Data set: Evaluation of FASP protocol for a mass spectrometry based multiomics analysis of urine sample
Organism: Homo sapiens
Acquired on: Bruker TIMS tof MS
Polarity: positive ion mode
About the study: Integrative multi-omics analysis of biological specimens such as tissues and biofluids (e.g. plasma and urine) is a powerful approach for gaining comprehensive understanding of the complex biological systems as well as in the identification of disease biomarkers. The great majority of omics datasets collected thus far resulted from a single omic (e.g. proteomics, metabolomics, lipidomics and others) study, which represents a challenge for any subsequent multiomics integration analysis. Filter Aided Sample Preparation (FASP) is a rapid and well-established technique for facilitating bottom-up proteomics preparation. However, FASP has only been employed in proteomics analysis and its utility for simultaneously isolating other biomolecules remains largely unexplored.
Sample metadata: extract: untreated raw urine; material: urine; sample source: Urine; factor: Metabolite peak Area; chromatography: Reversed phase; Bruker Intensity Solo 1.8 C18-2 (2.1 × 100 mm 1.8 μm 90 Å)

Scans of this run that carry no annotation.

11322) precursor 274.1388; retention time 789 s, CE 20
strong (>30%): 44.979 115.054 134.059 157.097 171.041 189.052 190.952 227.175
medium (5-30%): 70.066 72.344 85.563 101.500 116.280 123.281 157.114

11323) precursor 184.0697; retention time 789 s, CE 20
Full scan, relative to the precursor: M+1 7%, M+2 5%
strong (>30%): 54.042
medium (5-30%): 72.944 122.961 139.905 144.051 150.078 166.898 175.831 176.988

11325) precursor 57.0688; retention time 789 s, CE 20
strong (>30%): 51.346

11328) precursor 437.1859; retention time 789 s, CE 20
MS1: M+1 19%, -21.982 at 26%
strong (>30%): 437.186
medium (5-30%): 112.987 137.027 152.898 184.072 199.018 213.042 239.058 296.115 298.127 304.122 356.166 357.196
weak (<5%): 99.989 101.057 106.008 107.880 141.026 161.921 170.179 179.990 220.026 231.134 254.297 310.983 316.028 318.097 318.747 352.743 365.418 366.326 369.662 376.080 397.176 409.836 422.235

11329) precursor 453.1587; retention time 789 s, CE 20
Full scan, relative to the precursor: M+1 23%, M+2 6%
strong (>30%): 453.159
medium (5-30%): 57.070 71.989 88.103 94.961 111.964 123.115 143.844 145.113 162.944 165.796 170.943 210.017 214.961 223.171 233.045 242.957 244.232 267.230 268.063 279.852 303.681 310.250 311.671 321.884 333.156 341.127 373.344 386.752 412.283 426.316 436.281 436.355

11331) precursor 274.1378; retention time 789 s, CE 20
strong (>30%): 43.053 56.049 115.053 123.043 189.052 233.148 256.210 256.257 274.136
medium (5-30%): 41.670 54.381 63.359 72.850 84.815 121.391 127.155 148.093 154.109 173.940 190.050 191.349 228.290 237.287 254.710

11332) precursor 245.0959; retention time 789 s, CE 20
strong (>30%): 41.038 132.086 212.018 245.096
medium (5-30%): 43.984 107.970 187.236 200.807 224.224

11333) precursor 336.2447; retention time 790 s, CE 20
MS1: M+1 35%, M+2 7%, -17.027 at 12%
strong (>30%): 123.080 336.247
medium (5-30%): 40.961 194.113 219.174
weak (<5%): 184.151 193.065 215.776 221.972 231.034 251.228 281.284 290.283 301.243 325.705 326.764 334.293

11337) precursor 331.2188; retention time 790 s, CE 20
strong (>30%): 93.035 93.109 262.079 331.221
medium (5-30%): 62.926 80.885 90.034 93.091 183.214 190.224 239.237 246.044 281.869 286.842 310.756 322.716

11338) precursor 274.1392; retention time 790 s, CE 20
strong (>30%): 53.039 55.052 69.052 115.051 189.050 212.237
medium (5-30%): 41.038 42.227 43.053 55.943 60.078 60.597 78.368 105.623 110.855 146.113 147.986 157.942 164.826 171.040

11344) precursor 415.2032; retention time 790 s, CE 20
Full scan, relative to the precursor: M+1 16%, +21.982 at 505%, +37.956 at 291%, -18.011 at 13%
strong (>30%): 119.084 185.076
medium (5-30%): 45.036 67.051 88.993 90.049 97.947 122.066 123.075 124.045 140.096 147.066 151.110 155.083 176.050 184.069 195.012 224.848 248.312 251.140 252.216 291.229 295.188 298.918 339.263 353.844 355.203 387.933 401.126 408.307 415.202

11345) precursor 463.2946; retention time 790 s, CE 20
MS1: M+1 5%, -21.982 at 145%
strong (>30%): 157.987 198.083 255.994 259.952 334.101 342.306 422.795 463.293
medium (5-30%): 54.969 118.089 157.107 167.028 197.015 211.028 220.040 302.948 365.439 369.443 371.312 385.226 412.998 425.180 431.386 431.490 440.733 452.973

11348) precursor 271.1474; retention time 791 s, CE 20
strong (>30%): 147.114
medium (5-30%): 47.049 65.021 80.069 117.922 121.026 130.085 134.894 221.128

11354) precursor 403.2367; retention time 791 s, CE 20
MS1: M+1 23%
strong (>30%): 403.239
medium (5-30%): 162.942 163.005 182.160 188.014 240.240 265.270
weak (<5%): 99.985 114.146 162.974 184.220 222.225 265.014 309.743 341.002 360.435 394.206

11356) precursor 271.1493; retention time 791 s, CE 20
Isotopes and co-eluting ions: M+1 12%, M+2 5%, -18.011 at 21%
strong (>30%): 227.172
medium (5-30%): 87.105 100.036 103.899 152.925 152.988 158.179 166.980 215.942 228.822 232.014 239.165

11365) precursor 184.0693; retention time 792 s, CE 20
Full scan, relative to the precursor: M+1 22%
strong (>30%): 45.032 55.052
medium (5-30%): 87.094 101.915

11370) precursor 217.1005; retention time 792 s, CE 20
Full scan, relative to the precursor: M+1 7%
strong (>30%): 46.036 182.139
medium (5-30%): 95.966 97.884 148.112

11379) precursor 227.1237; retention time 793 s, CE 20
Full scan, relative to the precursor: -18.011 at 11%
strong (>30%): 45.034 171.080
medium (5-30%): 51.096 52.764 60.440 65.824 66.389 71.743 94.787 101.598 173.074 181.243 207.436

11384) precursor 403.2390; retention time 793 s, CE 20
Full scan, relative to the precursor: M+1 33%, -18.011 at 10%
strong (>30%): 71.083 206.049 223.121 235.158 344.035 403.243
medium (5-30%): 104.997 130.875 155.047 163.975 169.966 184.885 189.988 199.917 209.178 224.205 265.268 274.143 276.016 289.189 289.269 291.897 292.271 327.853 375.266

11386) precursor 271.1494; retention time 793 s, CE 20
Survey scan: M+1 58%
strong (>30%): 43.056 128.061 210.116 254.244
medium (5-30%): 228.285 231.130 238.130 251.901

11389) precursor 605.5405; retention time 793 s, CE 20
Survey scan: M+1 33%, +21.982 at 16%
strong (>30%): 121.100 198.085 269.843 321.236 344.074 354.134 440.874 499.980 507.915 521.311 605.532
medium (5-30%): 62.031 102.063 106.882 172.153 178.971 193.009 197.953 231.818 244.014 257.112 297.368 314.898 341.196 342.388 354.729 399.130 402.260 436.211 465.210 468.967 493.438 584.710 588.204

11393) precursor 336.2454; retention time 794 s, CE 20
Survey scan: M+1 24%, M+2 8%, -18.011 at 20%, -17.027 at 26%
strong (>30%): 69.069 128.950 136.898 156.997 189.057 194.112 197.109 234.932 251.119 336.246
medium (5-30%): 41.019 53.974 56.056 104.113 132.032 134.835 144.035 195.765 204.097 258.909 261.255 278.142 286.959 301.281 307.005

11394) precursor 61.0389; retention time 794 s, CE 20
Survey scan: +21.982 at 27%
strong (>30%): 55.642 56.431

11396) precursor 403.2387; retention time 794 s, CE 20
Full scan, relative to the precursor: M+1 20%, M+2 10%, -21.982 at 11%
strong (>30%): 45.036 60.080 118.920 136.047 221.001 277.109 283.259 322.138 390.207 403.241
medium (5-30%): 67.974 119.043 137.949 139.831 293.277 316.948 319.371

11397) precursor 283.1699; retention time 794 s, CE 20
strong (>30%): 44.057 45.033 45.039 133.084 199.069
medium (5-30%): 40.974 48.392 54.978 59.955 64.723 76.787 100.265 218.295 224.794 229.960 230.194 231.034 253.300

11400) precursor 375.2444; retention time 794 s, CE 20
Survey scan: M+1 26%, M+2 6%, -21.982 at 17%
strong (>30%): 296.121 375.243
medium (5-30%): 146.931 205.065 290.142 296.083 297.126 298.223
weak (<5%): 184.072

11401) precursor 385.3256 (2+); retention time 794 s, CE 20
strong (>30%): 44.049 53.001 57.069 124.999 125.998 130.048 133.085 162.019 184.068 191.047 264.255 281.173 304.147 448.331
medium (5-30%): 43.684 49.695 58.407 68.537 70.186 72.654 79.900 86.880 121.946 154.420 155.408 179.018 179.742 198.072 230.289 309.809 315.880 323.864 336.227 336.723 352.152 369.757

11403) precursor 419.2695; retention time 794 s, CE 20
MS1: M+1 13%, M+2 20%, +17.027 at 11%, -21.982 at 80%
strong (>30%): 419.270
medium (5-30%): 43.055 98.982 112.989 122.969 139.003 208.016 267.261 304.982
weak (<5%): 156.151 314.201 339.972 342.868 348.355 373.927

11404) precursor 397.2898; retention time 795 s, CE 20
strong (>30%): 45.032 61.038 71.085 107.045 121.063 165.090 184.072 264.264
medium (5-30%): 45.048 58.073 85.100 89.059 133.081 159.115 259.238 262.248 263.235 263.252 318.105 339.174 351.183
weak (<5%): 40.559 43.912

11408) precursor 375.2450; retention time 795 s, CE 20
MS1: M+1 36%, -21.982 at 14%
strong (>30%): 296.121 375.245
medium (5-30%): 61.039 81.069 129.985 185.130 297.122 327.824
weak (<5%): 65.023 68.972 70.878 113.007 148.117 180.974 202.226 226.243 237.210 239.228 242.017 267.163 317.713 371.406

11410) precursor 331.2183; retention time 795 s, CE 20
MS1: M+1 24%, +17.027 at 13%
strong (>30%): 247.203 331.220
medium (5-30%): 59.080 91.009 97.975 119.923 142.820 204.261 210.124 314.363

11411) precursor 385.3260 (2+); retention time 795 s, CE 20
strong (>30%): 45.037 57.068 123.116 184.067 262.248 288.873 324.319 368.384
medium (5-30%): 41.364 46.085 50.380 55.081 60.078 73.730 78.735 80.756 90.575 96.715 119.023 129.355 159.553 167.809 182.394 188.684 235.817 251.792 267.602 279.594 318.994 327.500 352.748 367.337 370.117 387.321 402.563 690.856

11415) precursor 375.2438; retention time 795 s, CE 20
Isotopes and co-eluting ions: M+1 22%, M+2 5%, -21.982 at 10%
strong (>30%): 296.120 375.242
medium (5-30%): 128.953 166.062 280.059 295.079 297.121 298.130
weak (<5%): 297.729

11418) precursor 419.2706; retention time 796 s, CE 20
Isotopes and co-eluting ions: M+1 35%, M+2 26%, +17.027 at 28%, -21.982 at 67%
strong (>30%): 419.275
medium (5-30%): 45.033 177.161 184.069 277.933 291.161 296.116 360.313
weak (<5%): 74.890 115.914 196.007 214.167 247.782 270.032 308.698 318.745 321.988 341.405 355.369 409.435 416.301

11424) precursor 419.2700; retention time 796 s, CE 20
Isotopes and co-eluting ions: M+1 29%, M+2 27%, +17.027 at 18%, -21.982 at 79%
strong (>30%): 419.268
medium (5-30%): 57.033 81.067 98.982 102.941 108.044 112.988 136.046 137.130 146.965 173.004 240.038 253.068 265.252 292.005
weak (<5%): 57.008 69.075 70.906 97.999 150.864 164.971 248.258 261.241 261.747 335.115 356.056 409.047 412.966

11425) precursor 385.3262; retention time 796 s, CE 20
strong (>30%): 43.052 103.061 184.070 253.191 305.240 312.107 325.321
medium (5-30%): 41.038 72.987 72.998 76.981 85.010 95.084 152.999 159.002 184.084 189.078 195.990 237.998 265.269 295.930 311.183 342.987 343.826 345.016 366.446

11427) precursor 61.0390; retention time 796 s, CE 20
strong (>30%): 52.637

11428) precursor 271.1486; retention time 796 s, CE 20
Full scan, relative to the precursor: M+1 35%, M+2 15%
strong (>30%): 45.034 147.083 255.205
medium (5-30%): 247.196 261.180

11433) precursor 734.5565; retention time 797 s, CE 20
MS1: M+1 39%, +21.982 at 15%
strong (>30%): 184.071
medium (5-30%): 42.032 124.997 185.074 186.072 205.045 228.074 241.113 264.260 280.302 321.236 346.102 379.328 410.864 491.762 493.211 590.038 727.163 732.543 732.588 734.560
weak (<5%): 113.066 274.090 282.274 344.126 353.298 437.180 591.796 630.606 631.624 732.315 732.638

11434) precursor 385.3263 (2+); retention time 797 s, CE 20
strong (>30%): 184.071
medium (5-30%): 41.038 45.056 46.145 50.384 59.847 62.720 67.411 70.074 71.931 83.085 93.554 122.158 153.949 162.020 180.027 185.073 189.600 204.908 222.017 234.179 236.188 262.254 264.265 289.183 300.872 343.127 353.026 387.244 390.266 391.483 411.945 479.171 562.472 589.921 612.036
